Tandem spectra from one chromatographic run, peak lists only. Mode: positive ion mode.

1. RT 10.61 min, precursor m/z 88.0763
# ++++, 60-100%
88.0766
# ++, 5-25%
70.0662,72.0454,72.0818

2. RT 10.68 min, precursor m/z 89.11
# ++++, 60-100%
72.0818
# ++, 5-25%
70.0661,72.0454
# +, 0-5%
55.0554,71.0696,73.0851

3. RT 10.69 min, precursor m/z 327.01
# ++++, 60-100%
98.9850,174.9928
# +++, 25-60%
251.0009
# +, 0-5%
327.0089

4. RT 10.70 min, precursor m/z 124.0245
# ++++, 60-100%
119.0195
# ++, 5-25%
101.0090,120.0205
# +, 0-5%
72.0817,100.0251,111.0213

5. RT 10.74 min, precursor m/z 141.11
# ++++, 60-100%
141.1140
# +++, 25-60%
85.0770,112.0877
# ++, 5-25%
71.0614,98.0722,98.9762,116.9866,119.0196,134.9971,137.0299
# +, 0-5%
56.9659,58.0663,70.0408,74.0975,81.0705,86.0801,95.0864,99.9798,101.0091,113.0465,113.0844,113.0914,117.9902,118.9830,124.0253,124.0876,136.0007,136.9929,137.0025

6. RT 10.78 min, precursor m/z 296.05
# ++++, 60-100%
184.0200
# +++, 25-60%
240.0826,250.9889
# ++, 5-25%
88.0765,269.0358,273.9733,291.9853
# +, 0-5%
53.0016,225.0438

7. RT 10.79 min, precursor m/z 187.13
# ++++, 60-100%
88.0225,104.9931,187.1270
# ++, 5-25%
83.0864
# +, 0-5%
55.0553,89.0262,95.9409,105.0488,130.9390,142.0693

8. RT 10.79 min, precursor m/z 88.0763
# ++++, 60-100%
88.0766
# +++, 25-60%
72.0818
# ++, 5-25%
70.0662,72.0454
# +, 0-5%
68.0505,71.0695

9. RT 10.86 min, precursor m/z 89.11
# ++++, 60-100%
72.0818
# ++, 5-25%
70.0662,72.0454
# +, 0-5%
55.0554,71.0695,73.0851

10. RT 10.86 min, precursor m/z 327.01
# ++++, 60-100%
98.9850,174.9928
# +++, 25-60%
251.0009
# +, 0-5%
327.0090

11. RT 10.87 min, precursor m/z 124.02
# ++++, 60-100%
119.0196
# ++, 5-25%
101.0091,120.0204
# +, 0-5%
56.0505,57.0539,72.0818,100.0252,102.0100,105.0748,111.0214

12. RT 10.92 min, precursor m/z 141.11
# ++++, 60-100%
141.1140
# +++, 25-60%
112.0876
# ++, 5-25%
58.0663,85.0769,98.0721,98.9762,116.9866,119.0196,134.9970,137.0302
# +, 0-5%
56.9659,70.0407,71.0614,71.9529,74.0974,86.0803,95.0862,99.0753,99.9795,100.9722,101.0089,113.0463,113.0911,117.9900,118.9825,118.9910,124.0249,124.0871,136.0008,136.9932

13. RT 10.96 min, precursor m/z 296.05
# ++++, 60-100%
184.0200
# +++, 25-60%
240.0824,250.9891
# ++, 5-25%
88.0766,269.0351,273.9737,291.9851
# +, 0-5%
55.0496,63.9124,100.8998,112.1149,230.0120,249.9726

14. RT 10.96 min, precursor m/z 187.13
# ++++, 60-100%
88.0225,104.9931,187.1270
# ++, 5-25%
83.0864
# +, 0-5%
89.0260,105.0486,105.9964,130.9390,142.0690,163.0193

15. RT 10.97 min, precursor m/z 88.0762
# ++++, 60-100%
88.0766
# +++, 25-60%
70.0662,72.0818
# ++, 5-25%
72.0454

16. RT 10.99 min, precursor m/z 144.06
# ++++, 60-100%
121.9668
# +++, 25-60%
144.0637
# ++, 5-25%
102.9691,103.9563,120.0210,120.9795,121.0168,138.9897
# +, 0-5%
62.9301,69.0074,88.0764,119.0200,127.9777,139.0269

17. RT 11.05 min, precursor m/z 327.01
# ++++, 60-100%
98.9850,174.9927
# +++, 25-60%
251.0009
# +, 0-5%
304.0040,327.0092

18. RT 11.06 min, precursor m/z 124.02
# ++++, 60-100%
119.0195
# ++, 5-25%
101.0090,105.0745,111.0209,120.0202
# +, 0-5%
56.0506,57.0538,72.0818,100.0252

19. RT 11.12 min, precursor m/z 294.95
# ++++, 60-100%
294.9525
# ++, 5-25%
184.0198,240.0816,250.9880
# +, 0-5%
88.0765,134.0194,157.0500,203.0917

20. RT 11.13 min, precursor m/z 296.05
# ++++, 60-100%
184.0197,240.0822
# +++, 25-60%
88.0766,250.9883
# ++, 5-25%
269.0353,273.9732,291.9831
# +, 0-5%
138.1354,188.0632,204.7715,277.2827

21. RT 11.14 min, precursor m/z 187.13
# ++++, 60-100%
88.0224,104.9930,187.1269
# ++, 5-25%
83.0864
# +, 0-5%
89.0258,105.0488,105.8647,105.9963,134.9967,142.0691,163.0190,164.0223

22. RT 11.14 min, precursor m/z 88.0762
# ++++, 60-100%
88.0765
# +++, 25-60%
70.0661,72.0818
# ++, 5-25%
72.0454

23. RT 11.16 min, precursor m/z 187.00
# ++++, 60-100%
88.0224,104.9930
# ++, 5-25%
83.0865
# +, 0-5%
59.9912,105.0488,105.9964,130.9393,142.0690,163.0188,181.0281

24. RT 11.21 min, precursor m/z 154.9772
# ++++, 60-100%
149.9724
# +++, 25-60%
95.0611,131.9619
# ++, 5-25%
69.9621,154.9781
# +, 0-5%
58.0662,59.0740,71.9412,71.9528,109.1020,150.9752

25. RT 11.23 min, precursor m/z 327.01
# ++++, 60-100%
98.9849,174.9927
# +++, 25-60%
251.0009
# +, 0-5%
212.8786,327.0089

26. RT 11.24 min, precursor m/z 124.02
# ++++, 60-100%
119.0196
# ++, 5-25%
101.0089,111.0212,120.0202
# +, 0-5%
72.0818,100.0250

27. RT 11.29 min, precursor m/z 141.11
# ++++, 60-100%
141.1139
# +++, 25-60%
112.0876
# ++, 5-25%
85.0769,98.0721,98.9761,116.9866,119.0196,134.9970,137.0300
# +, 0-5%
56.9659,58.0662,71.0614,71.9529,74.0974,86.0800,99.9796,101.0091,113.0911,117.9900,118.9910,124.0248,136.0003,136.9926,137.0021

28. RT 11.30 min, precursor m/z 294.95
# ++++, 60-100%
294.9528
# ++, 5-25%
184.0197,240.0826
# +, 0-5%
88.0768,125.9806,128.9543,157.0504,203.0930,249.9732,250.9892,269.0363

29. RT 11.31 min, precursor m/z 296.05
# ++++, 60-100%
184.0199
# +++, 25-60%
240.0823,250.9891
# ++, 5-25%
88.0766,269.0355
# +, 0-5%
212.8679,273.9730

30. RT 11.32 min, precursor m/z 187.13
# ++++, 60-100%
88.0224,104.9930,187.1269
# ++, 5-25%
83.0864
# +, 0-5%
105.0488,105.9962,130.9389,142.0689

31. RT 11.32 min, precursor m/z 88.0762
# ++++, 60-100%
88.0766
# +++, 25-60%
72.0818
# ++, 5-25%
70.0661,72.0454

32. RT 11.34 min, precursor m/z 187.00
# ++++, 60-100%
88.0224,104.9930
# ++, 5-25%
83.0866
# +, 0-5%
55.0554,105.0491,112.0880,130.9391,142.0689,163.0184,181.0290

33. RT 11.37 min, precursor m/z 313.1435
# ++++, 60-100%
91.0551
# +++, 25-60%
149.0238
# ++, 5-25%
272.9709
# +, 0-5%
92.0584,150.0271,205.0864,289.9516

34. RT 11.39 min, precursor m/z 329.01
# ++++, 60-100%
98.9850
# +++, 25-60%
174.9928
# ++, 5-25%
104.9930,176.9896,247.0044,251.0008,252.9979,329.0069
# +, 0-5%
116.9951,175.9960,248.0059,252.0053

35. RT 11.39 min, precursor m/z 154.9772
# ++++, 60-100%
131.9619,149.9725
# ++, 5-25%
69.9620,95.0613,154.9777
# +, 0-5%
58.0662,59.0740,71.9416,109.1020,113.9518,150.9760

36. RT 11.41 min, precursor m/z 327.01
# ++++, 60-100%
98.9850,174.9928
# +++, 25-60%
251.0009
# +, 0-5%
251.0258,327.0101

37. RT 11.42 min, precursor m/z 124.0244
# ++++, 60-100%
119.0196
# ++, 5-25%
101.0091,111.0213,120.0205
# +, 0-5%
100.0252

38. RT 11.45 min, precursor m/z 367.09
# ++++, 60-100%
59.0615,60.0567
# ++, 5-25%
309.0417,310.0307

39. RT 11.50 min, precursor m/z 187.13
# ++++, 60-100%
88.0224,104.9931,187.1269
# ++, 5-25%
83.0865
# +, 0-5%
89.0256,105.0488,130.9391,142.0691

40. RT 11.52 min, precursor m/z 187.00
# ++++, 60-100%
88.0224,104.9930
# ++, 5-25%
83.0864,142.0691,163.0188
# +, 0-5%
105.0491,130.9390,181.0302

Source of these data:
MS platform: Q Exactive
Preparation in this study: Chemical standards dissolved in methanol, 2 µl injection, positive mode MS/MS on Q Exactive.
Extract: methanol
Method: positive mode MS/MS, Q Exactive, 2 µl injection
Material: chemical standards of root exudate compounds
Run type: standard
Data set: Library of exudate compounds
